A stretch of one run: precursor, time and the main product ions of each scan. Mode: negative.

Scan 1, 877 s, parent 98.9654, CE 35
(81.9519 23), (98.9629 100)

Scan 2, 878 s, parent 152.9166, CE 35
(152.9166 100)

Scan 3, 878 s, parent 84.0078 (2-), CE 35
(51.0035 60), (57.0333 100), (59.8818 71), (60.5650 76), (62.1767 65), (64.3685 59), (69.4261 69), (71.5186 62),
(73.2190 59), (75.4962 64), (77.8215 63), (79.2125 69), (79.7471 62), (86.3816 57), (90.5863 59), (95.9366 54),
(98.3397 55), (118.7016 60), (125.6253 60), (138.6845 57), (151.4588 58), (155.2231 62)

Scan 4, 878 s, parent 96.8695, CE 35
(79.9561 100)

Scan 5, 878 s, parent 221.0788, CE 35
(98.9545 10), (136.9390 5), (138.9365 100), (140.9325 70), (140.9406 15)

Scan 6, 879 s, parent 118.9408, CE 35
(95.9510 30), (118.9409 100)

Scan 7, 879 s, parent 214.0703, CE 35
(63.9612 1), (64.9690 2), (65.9570 10), (66.9648 21), (92.0493 6), (93.0332 1), (138.0385 5), (142.9964 9),
(146.0965 9), (148.1122 13), (150.1189 1), (158.0076 5), (214.0702 100)

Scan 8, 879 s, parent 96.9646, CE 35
(79.9561 100)

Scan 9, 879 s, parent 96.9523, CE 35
(79.9561 100)

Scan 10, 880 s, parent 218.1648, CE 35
(96.9589 13), (98.9547 8), (136.9391 27), (137.9397 100), (138.9363 61)

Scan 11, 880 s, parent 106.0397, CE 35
(64.0180 12), (65.0133 15), (98.0398 1), (106.0398 100)

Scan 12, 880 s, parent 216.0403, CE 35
(96.9588 45), (136.9390 100)

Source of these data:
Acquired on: Q Exactive
Sample: latitude and longitude as deposited: 48.15 N, 123.01 W; treatment: 13C7,15N-labelled homarine; method: HILIC negative mode DDA; material: marine particulate matter on filter; setting: Puget Sound seawater, 8 m depth, summer; dose: 90 nM; time: 0 hours
Dataset: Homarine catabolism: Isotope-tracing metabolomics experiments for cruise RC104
